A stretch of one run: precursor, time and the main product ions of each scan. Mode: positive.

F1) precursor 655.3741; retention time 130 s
Peak m/z	intensity
124.078	7
124.093	8
125.073	17
125.106	330
167.152	30
184.073	7
219.176	10
285.141	7
301.139	49
301.209	12
403.202	13
497.065	24
497.089	9
532.278	12
553.241	17
554.264	8
573.437	8
581.229	23
582.247	23
599.087	30
599.108	7
599.131	7
637.295	83
637.319	8
638.310	82
638.366	24
653.289	20
655.368	1000

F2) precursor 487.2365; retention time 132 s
Peak m/z	intensity
151.051	39
176.992	78
217.099	147
235.108	317
281.068	257
364.292	29
426.243	120
443.251	192
444.257	1000

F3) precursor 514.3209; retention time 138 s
Peak m/z	intensity
60.066	6
72.083	36
119.082	12
177.110	14
396.281	29
425.238	119
453.183	35
454.173	39
454.201	62
454.297	15
455.291	15
455.315	15
458.166	88
479.277	24
497.242	16
497.384	32
514.325	1000

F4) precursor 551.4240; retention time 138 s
Peak m/z	intensity
119.086	194
120.089	125
133.064	80
134.068	40
135.077	32
137.069	29
185.073	36
235.139	25
237.165	58
238.166	143
263.124	57
279.117	29
280.121	41
295.195	594
298.151	30
309.137	49
310.140	33
313.212	49
399.215	29
413.186	41
414.205	59
430.266	24
464.325	88
478.195	25
493.353	61
533.264	40
534.289	1000
551.432	764

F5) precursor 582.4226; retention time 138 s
Peak m/z	intensity
59.065	26
184.072	297
301.205	59
302.140	55
303.144	34
506.355	76
524.239	24
524.255	47
524.284	49
524.372	1000
539.283	33
565.318	25
582.428	256

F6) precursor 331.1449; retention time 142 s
Peak m/z	intensity
91.057	35
92.057	28
98.985	33
147.084	21
149.023	63
150.028	24
176.988	26
204.092	17
205.100	68
206.103	36
208.123	19
219.114	42
220.125	657
221.084	21
223.144	35
225.065	78
234.141	37
235.146	647
236.124	47
236.241	22
237.167	47
251.144	87
281.115	28
299.115	22
313.136	42
314.147	94
314.282	42
331.144	1000

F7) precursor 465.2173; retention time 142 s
Peak m/z	intensity
131.087	35
155.008	38
173.015	36
195.118	38
197.069	41
207.120	31
208.121	33
220.123	387
223.146	197
225.068	62
235.148	824
237.161	145
249.164	43
251.144	71
281.113	71
292.298	154
293.305	747
299.127	32
301.146	98
310.308	101
311.314	535
313.144	32
330.108	50
331.147	1000
391.278	109
422.271	37
446.298	71
447.301	559

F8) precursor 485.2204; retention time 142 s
Peak m/z	intensity
57.073	11
71.060	13
151.054	22
173.087	19
205.054	14
215.138	25
223.052	130
241.065	34
241.197	15
243.184	21
271.206	42
279.117	97
297.124	47
324.320	14
335.172	44
341.299	12
342.300	16
343.324	12
361.095	15
373.078	9
373.093	15
417.149	13
425.336	10
427.381	40
429.157	318
429.184	19
467.383	31
485.221	1000

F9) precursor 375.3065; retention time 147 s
Peak m/z	intensity
59.063	25
71.052	49
71.084	36
83.049	22
97.075	57
101.058	21
357.298	1000
358.191	20
375.303	563

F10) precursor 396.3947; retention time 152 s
Peak m/z	intensity
70.067	102
88.110	15
89.107	8
98.106	8
111.121	6
295.194	59
308.287	119
310.286	30
310.313	77
336.170	7
336.181	27
339.331	33
339.350	26
353.354	245
355.230	19
361.325	11
379.273	12
379.315	17
379.332	8
396.392	1000

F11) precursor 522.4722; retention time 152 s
Peak m/z	intensity
88.111	290
104.105	94
132.136	88
184.071	623
258.112	34
308.293	28
321.029	57
323.030	71
343.318	176
377.112	41
378.091	113
379.087	98
403.210	32
434.170	33
435.153	160
449.135	127
459.223	45
461.200	23
479.220	69
490.370	47
491.799	94
500.801	47
504.342	255
504.377	59
505.203	83
505.238	291
505.395	83
522.472	1000

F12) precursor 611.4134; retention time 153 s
Peak m/z	intensity
59.062	23
184.068	22
219.174	29
355.081	20
356.078	31
413.313	14
465.237	60
524.367	241
526.282	29
549.268	16
551.215	5
551.243	22
553.228	5
553.263	11
611.411	1000

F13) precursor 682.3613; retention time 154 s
Peak m/z	intensity
525.176	20
581.240	109
637.303	228
682.361	1000

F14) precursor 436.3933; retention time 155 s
Peak m/z	intensity
71.087	9
113.067	7
113.131	10
124.999	19
133.084	6
149.023	219
155.117	105
167.035	35
172.144	46
184.074	17
195.123	35
217.051	6
229.002	15
240.151	6
261.045	8
261.149	17
279.155	39
308.303	6
336.320	9
353.203	6
377.122	14
377.140	7
391.282	277
391.335	9
391.352	15
401.224	6
419.305	7
436.387	1000

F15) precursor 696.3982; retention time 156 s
Peak m/z	intensity
59.063	882
60.065	75
525.179	67
581.245	294
637.303	1000
638.307	86
694.157	73

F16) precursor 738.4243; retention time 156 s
Peak m/z	intensity
101.106	6
102.091	19
102.127	152
525.176	14
581.239	59
637.303	234
736.053	7
738.414	1000

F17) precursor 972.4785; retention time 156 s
Peak m/z	intensity
581.242	130
637.305	1000
638.310	80
654.330	371
655.330	23
972.479	374

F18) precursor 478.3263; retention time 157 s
Peak m/z	intensity
88.084	28
88.114	1000
306.310	130
324.328	44
460.316	80
461.268	42
478.332	561

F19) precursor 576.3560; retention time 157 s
Peak m/z	intensity
119.085	279
133.065	61
235.149	25
263.128	117
307.118	35
397.199	137
411.178	69
531.275	1000

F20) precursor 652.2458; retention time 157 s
Peak m/z	intensity
121.024	27
184.074	274
185.078	193
186.080	39
570.253	147
579.232	138
592.354	80
630.063	82
635.271	596
635.298	1000
635.334	80
644.274	146

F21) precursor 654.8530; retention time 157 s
Peak m/z	intensity
337.024	64
393.086	63
469.117	39
525.180	198
526.181	44
581.242	647
582.246	188
637.304	1000
638.309	668

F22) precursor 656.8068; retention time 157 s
Peak m/z	intensity
525.179	36
526.181	39
527.185	78
581.241	161
582.245	93
583.247	350
637.306	515
638.302	50
639.310	1000
640.315	110
648.295	23
654.329	81
656.807	227

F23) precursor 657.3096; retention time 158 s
Peak m/z	intensity
527.187	29
528.189	45
581.239	73
582.249	52
583.247	103
584.252	267
637.304	202
638.308	161
639.310	90
640.314	1000
654.335	28
655.334	28

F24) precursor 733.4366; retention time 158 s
Peak m/z	intensity
59.063	21
97.078	57
184.073	11
673.260	6
673.368	6
674.402	6
733.438	1000

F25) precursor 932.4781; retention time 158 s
Peak m/z	intensity
581.239	112
637.305	1000
654.331	449
932.479	163

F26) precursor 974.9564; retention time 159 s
Peak m/z	intensity
581.242	111
637.305	1000
638.309	127
639.314	70
640.315	26
654.332	248
655.332	39
659.285	691
660.288	40
966.441	47
974.959	951

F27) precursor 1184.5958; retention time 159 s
Peak m/z	intensity
119.085	22
397.200	50
411.179	25
531.273	1000
548.299	148
637.303	75
654.331	34
1184.599	592

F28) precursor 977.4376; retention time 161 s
Peak m/z	intensity
638.313	17
639.314	22
659.286	802
660.286	52
977.436	1000

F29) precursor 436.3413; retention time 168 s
Peak m/z	intensity
71.087	12
86.099	8
113.133	13
125.000	14
149.022	250
167.034	47
181.027	11
184.071	22
261.149	17
279.157	47
377.131	13
391.284	323
419.255	90
419.333	14
436.347	1000

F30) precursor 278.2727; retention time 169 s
Peak m/z	intensity
98.976	107
121.026	24
149.022	1000
158.014	167
177.058	21
205.084	139
218.029	23
243.117	23
261.233	34

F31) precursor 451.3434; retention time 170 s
Peak m/z	intensity
59.062	251
60.059	18
60.083	84
71.089	20
173.078	80
377.083	34
378.093	108
390.980	46
391.208	12
392.284	23
434.161	282
434.332	37
451.348	1000

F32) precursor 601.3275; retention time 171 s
Peak m/z	intensity
59.073	17
71.061	252
89.057	14
133.085	38
258.936	71
301.146	64
334.144	94
335.142	41
415.243	30
505.292	83
540.177	17
540.202	69
541.219	103
541.246	172
601.327	1000

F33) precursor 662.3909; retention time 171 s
Peak m/z	intensity
88.112	70
184.071	13
377.085	11
433.138	9
433.160	12
439.283	6
461.232	9
482.411	16
559.206	29
601.186	37
601.214	34
602.234	46
602.257	32
627.375	11
660.285	11
662.394	1000

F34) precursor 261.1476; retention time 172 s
Peak m/z	intensity
69.075	98
98.978	1000
98.991	146
99.983	176
107.068	61
124.082	33
140.004	278
140.999	70
141.041	174
142.031	140
158.990	277
159.023	111
159.036	314
159.114	314
159.999	148
160.034	148
201.034	125
201.059	353
233.148	134

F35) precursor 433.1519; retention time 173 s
Peak m/z	intensity
57.071	22
119.084	267
119.107	22
120.089	278
135.081	69
136.068	46
136.084	89
147.122	84
148.069	24
155.120	25
175.014	92
223.051	67
267.110	32
281.148	50
296.133	51
321.031	459
370.930	38
377.088	846
398.247	40
416.210	1000
416.249	364

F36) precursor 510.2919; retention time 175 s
Peak m/z	intensity
104.107	214
124.935	23
125.000	32
167.980	116
184.071	277
283.174	83
449.240	726
492.330	24
492.348	45
493.400	30
493.425	27
508.742	51
510.291	1000

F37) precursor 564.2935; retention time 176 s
Peak m/z	intensity
161.959	36
173.082	20
235.998	22
443.224	453
461.217	30
461.239	42
504.275	1000
564.295	477

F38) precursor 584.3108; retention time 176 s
Peak m/z	intensity
107.049	24
159.079	135
175.014	44
231.076	52
253.114	25
443.330	14
481.652	25
483.185	53
483.205	44
524.260	19
526.285	23
539.257	681
584.313	1000

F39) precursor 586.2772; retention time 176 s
Peak m/z	intensity
119.086	37
243.965	75
413.252	90
445.297	30
485.208	31
488.311	77
523.580	24
525.227	1000
526.257	757
541.268	134
541.353	90
543.292	25
569.331	42
569.351	50
586.281	983

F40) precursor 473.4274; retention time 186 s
Peak m/z	intensity
59.062	715
88.113	172
301.140	99
413.267	1000
414.266	47
415.268	54
471.753	35
473.426	211

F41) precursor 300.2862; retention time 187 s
Peak m/z	intensity
57.071	38
69.070	26
71.086	29
83.086	46
121.102	41
135.114	66
139.110	51
149.135	69
153.131	33
163.147	72
171.134	42
177.158	59
181.160	61
187.005	47
191.181	32
199.156	28
209.191	52
213.195	31
227.201	68
240.000	47
241.216	45
247.245	275
265.219	53
265.253	372
282.280	30
283.143	42
283.178	226
283.263	1000

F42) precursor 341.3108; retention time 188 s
Peak m/z	intensity
59.061	220
69.068	40
83.085	36
85.064	58
149.133	29
151.046	39
152.061	141
165.064	41
166.078	31
167.078	41
183.132	32
229.052	102
247.049	131
281.243	27
291.194	95
296.294	96
301.138	270
323.226	1000
341.310	584

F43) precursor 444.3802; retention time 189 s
Peak m/z	intensity
59.062	121
100.110	55
139.116	29
230.187	28
309.210	275
309.226	139
310.212	915
311.298	32
315.236	22
323.221	325
324.229	965
328.212	22
342.245	34
363.300	93
367.263	47
383.266	78
384.251	506
395.337	24
409.361	86
427.310	63
427.341	82
427.379	38
427.394	25
444.378	1000

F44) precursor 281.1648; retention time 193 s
Peak m/z	intensity
65.040	21
121.027	31
122.033	30
123.032	26
149.023	516
150.025	775
151.027	1000
205.081	21
206.089	89
207.091	169
281.162	260

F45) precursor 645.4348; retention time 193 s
Peak m/z	intensity
301.083	27
301.139	1000
367.281	134
585.208	23

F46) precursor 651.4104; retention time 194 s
Peak m/z	intensity
59.064	32
261.112	28
307.187	6
307.240	33
345.202	10
345.220	26
345.230	7
367.280	167
373.169	10
399.282	38
399.299	66
413.268	11
591.527	26
633.475	9
633.498	13
633.533	31
651.418	1000

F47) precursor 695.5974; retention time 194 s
Peak m/z	intensity
350.302	102
351.307	1000
580.536	21
695.597	425

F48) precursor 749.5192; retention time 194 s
Peak m/z	intensity
367.278	55
391.221	31
405.228	54
437.258	20
465.247	228
615.457	126
629.475	242
689.497	797
749.516	1000

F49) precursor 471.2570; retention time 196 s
Peak m/z	intensity
301.135	24
327.287	29
328.291	149
351.239	17
411.241	7
411.304	7
412.255	7
413.263	260
418.377	12
427.190	14
436.263	7
436.288	52
453.281	10
454.288	12
454.307	23
454.359	10
471.254	1000

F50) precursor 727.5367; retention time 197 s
Peak m/z	intensity
309.210	95
323.225	71
383.248	59
443.263	157
607.498	111
667.514	1000
727.533	168

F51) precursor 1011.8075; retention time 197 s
Peak m/z	intensity
309.212	24
309.220	15
635.477	24
653.499	44
667.512	538
705.462	14
727.524	37
951.687	81
951.722	75
951.788	50
1011.814	1000

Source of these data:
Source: Mus musculus
Treatment: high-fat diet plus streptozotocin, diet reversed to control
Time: 24 weeks of age
Material: sciatic nerve
Strain: C57BL/6
Dataset: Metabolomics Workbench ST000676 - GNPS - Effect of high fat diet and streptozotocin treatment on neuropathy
